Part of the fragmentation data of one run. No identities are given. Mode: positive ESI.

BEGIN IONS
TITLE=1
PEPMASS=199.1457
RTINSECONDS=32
81.033 97
84.079 103
86.101 91
93.055 81
99.945 85
100.075 999
116.985 88
121.067 175
150.963 97
156.056 94
164.035 91
173.978 103
177.007 78
182.083 160
END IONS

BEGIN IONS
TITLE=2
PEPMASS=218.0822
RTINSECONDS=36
81.032 74
85.064 100
93.064 94
98.973 70
136.040 77
145.077 97
151.068 67
154.983 84
174.054 67
176.025 63
180.064 77
182.106 84
188.069 84
218.083 999
END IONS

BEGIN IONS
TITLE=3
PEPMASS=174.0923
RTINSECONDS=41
109.013 133
122.005 65
132.955 84
143.964 81
144.052 52
144.079 249
146.096 58
149.933 113
150.970 52
160.053 61
162.024 94
174.089 999
END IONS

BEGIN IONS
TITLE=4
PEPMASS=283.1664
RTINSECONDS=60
83.061 92
92.050 88
136.095 81
169.048 131
176.080 104
181.099 138
182.101 100
196.169 104
215.067 104
220.133 88
229.132 81
264.023 100
265.094 85
283.164 999
END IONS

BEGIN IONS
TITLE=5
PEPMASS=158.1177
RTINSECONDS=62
96.083 59
97.063 77
99.043 59
112.108 37
114.034 67
116.967 51
131.963 40
140.108 999
141.091 43
158.119 980
END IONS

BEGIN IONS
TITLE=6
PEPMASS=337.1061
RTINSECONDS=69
86.062 108
107.074 95
135.049 143
150.056 112
177.085 99
195.115 164
211.129 125
213.024 147
276.136 104
316.962 147
326.963 104
333.086 108
335.131 108
337.109 999
END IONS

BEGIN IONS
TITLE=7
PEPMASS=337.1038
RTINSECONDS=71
160.078 88
166.044 88
210.084 76
216.989 88
257.153 115
258.136 115
261.016 85
264.095 91
289.118 82
301.219 82
317.057 94
318.147 137
335.185 79
337.108 999
END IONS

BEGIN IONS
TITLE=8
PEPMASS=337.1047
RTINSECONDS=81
84.044 54
153.096 45
224.051 45
246.125 68
252.135 46
260.124 43
268.967 75
283.169 43
316.318 45
319.127 55
321.105 50
321.261 55
335.154 71
337.104 999
END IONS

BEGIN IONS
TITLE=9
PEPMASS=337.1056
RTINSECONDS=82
103.048 80
106.064 52
115.034 60
120.075 78
121.989 60
176.079 52
186.000 52
192.103 57
209.132 52
213.170 54
221.118 57
319.199 57
335.176 104
337.103 999
END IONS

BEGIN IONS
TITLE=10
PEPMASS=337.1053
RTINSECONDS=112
121.104 41
163.084 43
210.040 64
211.091 43
218.157 41
231.031 40
257.190 41
273.193 61
305.137 46
328.943 51
331.150 48
331.210 53
335.111 41
337.107 999
END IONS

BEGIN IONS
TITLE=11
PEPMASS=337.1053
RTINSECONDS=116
189.058 112
198.055 105
200.975 87
205.048 112
240.036 101
243.176 91
245.229 98
277.111 129
291.986 94
296.133 164
313.004 112
317.117 91
334.155 126
337.106 999
END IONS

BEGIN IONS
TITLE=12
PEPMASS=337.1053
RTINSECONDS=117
116.988 41
212.960 38
217.086 41
239.047 44
247.062 39
278.242 44
281.152 53
299.097 59
315.119 41
317.173 44
322.185 49
327.724 39
335.169 165
337.105 999
END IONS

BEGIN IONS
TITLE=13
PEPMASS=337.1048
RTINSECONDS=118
81.032 64
169.086 66
177.098 118
189.122 78
225.126 85
250.052 99
251.044 71
253.102 83
255.132 71
268.116 66
284.057 66
317.182 73
335.174 147
337.105 999
END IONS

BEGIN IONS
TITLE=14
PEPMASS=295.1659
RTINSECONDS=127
87.100 89
121.070 89
133.085 127
137.040 97
140.063 86
147.094 130
161.069 93
176.102 138
185.117 89
201.056 93
210.952 93
277.079 112
293.169 127
295.165 999
END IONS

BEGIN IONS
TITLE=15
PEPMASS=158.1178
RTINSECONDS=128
97.058 108
97.101 98
98.973 143
134.995 98
158.120 999
END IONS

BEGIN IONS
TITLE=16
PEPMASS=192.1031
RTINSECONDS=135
98.975 52
106.063 54
108.080 47
117.059 54
146.065 203
150.054 149
151.094 47
167.984 60
168.970 47
171.011 52
175.049 76
181.083 47
182.079 50
192.103 999
END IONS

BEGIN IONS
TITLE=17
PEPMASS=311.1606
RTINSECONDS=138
83.051 150
123.053 217
132.078 126
139.042 158
180.990 126
203.084 130
205.057 154
210.086 118
211.116 288
212.091 245
214.063 138
264.131 130
309.166 122
311.161 999
END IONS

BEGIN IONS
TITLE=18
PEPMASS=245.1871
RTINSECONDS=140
81.041 35
86.096 999
87.101 62
132.101 50
134.094 39
155.082 36
163.021 66
166.038 36
198.091 37
199.172 80
203.076 36
226.056 62
243.090 41
245.188 764
END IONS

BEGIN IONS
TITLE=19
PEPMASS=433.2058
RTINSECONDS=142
146.086 135
148.066 135
149.090 196
168.016 148
227.088 144
229.110 148
261.030 148
262.087 192
286.183 183
291.094 144
369.669 144
415.145 148
431.206 157
433.204 999
END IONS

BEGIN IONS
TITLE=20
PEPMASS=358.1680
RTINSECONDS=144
120.077 197
144.082 205
151.042 151
156.080 205
176.069 135
190.105 151
193.107 139
195.084 143
214.104 151
280.114 139
293.146 174
356.154 135
356.186 194
358.169 999
END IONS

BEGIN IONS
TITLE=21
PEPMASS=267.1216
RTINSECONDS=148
135.047 94
160.092 84
165.023 80
166.069 130
183.150 114
189.021 90
190.059 90
191.157 184
195.103 84
200.986 124
203.081 100
224.043 90
224.090 84
267.125 999
END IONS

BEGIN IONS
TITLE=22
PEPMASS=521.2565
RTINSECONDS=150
138.090 92
169.109 95
186.099 95
214.104 89
222.125 92
266.090 89
281.124 92
311.110 108
348.142 92
393.107 97
506.180 95
518.191 181
519.250 142
521.255 999
END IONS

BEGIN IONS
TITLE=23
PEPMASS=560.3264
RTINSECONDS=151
133.053 607
133.088 621
139.037 459
142.080 472
151.077 783
173.074 648
181.076 472
187.111 540
229.077 459
269.123 567
371.175 526
486.197 472
543.309 999
558.241 486
END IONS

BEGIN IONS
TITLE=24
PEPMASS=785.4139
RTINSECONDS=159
84.043 74
120.084 47
169.073 48
283.084 48
314.107 57
323.672 51
336.100 45
429.187 59
444.237 52
540.274 47
546.230 51
650.237 64
686.229 54
785.416 999
END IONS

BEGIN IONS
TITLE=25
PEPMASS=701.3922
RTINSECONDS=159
98.097 231
112.024 142
167.035 160
186.057 127
216.108 119
236.149 134
279.136 134
301.091 127
333.682 127
370.233 123
464.176 130
496.256 142
514.718 123
701.388 999
END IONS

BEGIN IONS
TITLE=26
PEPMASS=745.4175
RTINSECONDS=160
167.067 103
174.078 63
180.105 67
181.062 66
185.068 69
224.126 84
255.154 71
331.168 72
432.231 66
686.906 64
730.251 77
742.307 90
742.391 85
745.418 999
END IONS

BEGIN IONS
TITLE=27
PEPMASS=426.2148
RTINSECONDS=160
89.059 386
120.076 237
133.088 293
177.109 190
180.102 237
186.072 181
202.077 205
224.116 186
252.966 195
334.148 246
421.305 181
422.513 209
424.227 214
426.216 999
END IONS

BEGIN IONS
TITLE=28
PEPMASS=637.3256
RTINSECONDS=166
165.071 233
211.121 300
271.145 215
283.145 184
284.149 287
285.156 340
289.152 215
301.119 188
343.166 950
344.180 999
345.178 229
386.202 206
388.193 188
637.320 919
END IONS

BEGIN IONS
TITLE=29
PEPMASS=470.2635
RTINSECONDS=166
166.087 166
178.088 90
180.107 75
197.108 147
211.121 145
212.128 71
225.140 89
226.146 97
271.144 102
285.162 181
344.172 255
345.182 659
346.184 76
470.267 999
END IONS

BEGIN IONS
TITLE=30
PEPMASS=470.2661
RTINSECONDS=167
126.094 14
166.086 30
197.107 13
198.115 11
211.123 17
271.145 21
272.150 12
285.160 25
344.176 26
345.182 139
346.184 24
468.248 29
468.307 13
470.267 999
END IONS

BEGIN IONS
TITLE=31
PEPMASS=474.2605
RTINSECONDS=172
120.081 42
121.065 31
121.089 55
136.115 32
168.067 38
168.104 62
169.104 31
180.102 999
181.105 106
293.191 90
305.180 132
306.194 57
347.158 31
474.257 115
END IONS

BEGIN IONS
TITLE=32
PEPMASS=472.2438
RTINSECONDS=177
83.084 201
121.105 120
126.089 120
162.088 135
194.099 91
214.110 155
227.120 232
242.127 97
269.130 228
284.125 110
286.132 199
287.138 234
469.290 91
472.248 999
END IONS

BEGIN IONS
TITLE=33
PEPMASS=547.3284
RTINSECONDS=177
213.137 182
224.129 155
225.141 182
239.158 99
271.148 200
272.153 276
283.147 121
297.162 406
298.168 418
299.167 146
420.235 101
422.241 186
545.311 180
547.325 999
END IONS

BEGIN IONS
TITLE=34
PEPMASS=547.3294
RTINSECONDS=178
193.091 142
213.138 155
223.124 331
272.153 301
297.157 327
298.170 547
299.176 164
328.138 142
384.015 172
402.117 151
421.228 168
422.246 353
544.314 146
547.334 999
END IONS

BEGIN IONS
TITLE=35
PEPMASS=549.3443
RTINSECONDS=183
197.108 30
211.123 31
225.139 93
226.146 26
227.154 29
271.146 29
285.159 25
299.176 291
300.184 352
301.187 67
424.259 58
425.267 131
426.271 36
549.344 999
END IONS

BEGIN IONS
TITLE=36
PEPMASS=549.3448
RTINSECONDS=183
197.108 22
211.123 26
225.139 84
226.146 24
227.155 19
241.170 20
271.146 19
299.177 299
300.184 338
301.188 67
424.262 60
425.267 109
426.275 27
549.345 999
END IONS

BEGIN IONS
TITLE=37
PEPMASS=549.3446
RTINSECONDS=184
197.109 28
212.131 23
225.139 52
227.153 26
271.145 24
299.177 223
300.183 315
301.190 128
302.194 30
424.259 71
425.266 137
426.273 105
547.325 22
549.345 999
END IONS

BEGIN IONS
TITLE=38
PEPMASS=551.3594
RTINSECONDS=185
166.087 29
197.110 28
225.142 23
227.155 41
241.169 23
299.178 124
300.184 135
301.193 261
302.194 45
425.268 40
426.277 214
427.280 44
549.346 271
551.360 999
END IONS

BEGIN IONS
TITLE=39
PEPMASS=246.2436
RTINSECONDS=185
83.083 60
112.988 90
124.088 171
148.041 57
184.209 57
189.066 63
227.184 63
228.242 108
243.047 51
246.245 999
END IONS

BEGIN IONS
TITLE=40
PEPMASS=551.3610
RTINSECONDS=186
109.099 103
180.098 94
211.123 177
213.140 173
228.160 192
299.177 221
300.190 114
301.194 542
425.106 96
426.272 260
427.283 120
490.271 103
549.350 166
551.360 999
END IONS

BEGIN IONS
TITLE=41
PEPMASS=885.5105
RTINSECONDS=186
224.129 98
343.168 671
344.165 195
390.216 99
466.229 127
468.245 156
510.254 127
634.341 130
635.341 379
636.348 139
760.432 599
761.435 270
883.499 252
885.509 999
END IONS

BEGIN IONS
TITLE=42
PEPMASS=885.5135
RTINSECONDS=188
180.104 60
211.123 54
270.142 46
343.166 278
344.169 44
466.235 88
509.256 43
593.330 71
635.340 109
758.402 80
760.426 166
761.436 95
883.496 257
885.514 999
END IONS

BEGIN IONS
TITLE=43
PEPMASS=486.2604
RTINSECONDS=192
126.092 143
129.059 173
168.101 128
180.103 176
181.103 180
193.105 128
199.124 173
287.137 188
288.045 139
301.152 165
345.141 169
346.158 203
359.161 176
486.259 999
END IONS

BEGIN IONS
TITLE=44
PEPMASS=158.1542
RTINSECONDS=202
102.090 205
116.987 191
134.987 91
153.996 129
158.155 999
END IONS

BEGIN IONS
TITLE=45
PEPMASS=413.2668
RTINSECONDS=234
97.069 61
133.111 34
141.094 71
149.096 34
149.132 44
199.145 49
221.113 78
225.073 59
263.167 46
328.917 51
335.084 44
411.261 76
411.307 42
413.270 999
END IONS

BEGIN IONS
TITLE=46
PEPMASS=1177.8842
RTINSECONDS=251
195.138 35
215.180 31
247.169 37
339.269 68
357.280 999
358.283 253
359.287 33
375.290 84
767.582 30
785.594 326
786.596 144
END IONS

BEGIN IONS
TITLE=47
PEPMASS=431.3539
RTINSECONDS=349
95.084 73
121.105 78
151.076 639
177.092 80
191.110 114
203.112 162
205.123 261
217.128 84
221.117 231
222.123 97
231.140 89
249.142 80
413.347 110
431.356 999
END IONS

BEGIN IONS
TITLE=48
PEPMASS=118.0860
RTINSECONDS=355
113.022 97
118.086 999
END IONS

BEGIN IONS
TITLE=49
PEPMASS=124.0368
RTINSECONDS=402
123.089 89
124.038 263
124.086 999
END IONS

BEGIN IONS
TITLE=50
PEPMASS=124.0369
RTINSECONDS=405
123.074 294
124.036 311
124.085 999
124.109 55
END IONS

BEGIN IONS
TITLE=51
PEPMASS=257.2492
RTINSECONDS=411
85.103 999
86.108 490
103.076 773
109.100 433
134.999 641
137.132 490
158.013 377
164.149 415
173.159 396
187.169 396
207.133 415
210.827 396
238.156 471
252.910 566
END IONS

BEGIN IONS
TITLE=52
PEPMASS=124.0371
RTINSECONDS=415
123.081 163
124.038 533
124.088 999
END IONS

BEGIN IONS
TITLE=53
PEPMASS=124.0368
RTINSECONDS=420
94.030 128
107.061 76
116.973 175
124.040 999
END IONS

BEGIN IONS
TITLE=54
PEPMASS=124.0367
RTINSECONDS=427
123.080 134
123.937 41
124.037 357
124.088 999
124.117 45
END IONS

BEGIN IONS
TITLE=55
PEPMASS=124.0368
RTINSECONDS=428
83.058 200
124.037 999
END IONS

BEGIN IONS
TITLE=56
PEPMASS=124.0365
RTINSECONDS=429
83.058 74
124.037 999
END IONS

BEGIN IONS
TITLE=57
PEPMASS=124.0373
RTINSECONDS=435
83.058 721
83.067 639
124.040 999
END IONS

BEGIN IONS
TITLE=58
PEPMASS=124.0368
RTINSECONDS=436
83.058 537
124.036 999
END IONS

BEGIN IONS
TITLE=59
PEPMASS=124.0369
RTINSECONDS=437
122.886 87
123.072 118
123.109 73
123.165 52
124.035 465
124.086 999
END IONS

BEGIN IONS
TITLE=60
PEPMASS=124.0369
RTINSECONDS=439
115.972 200
124.035 999
END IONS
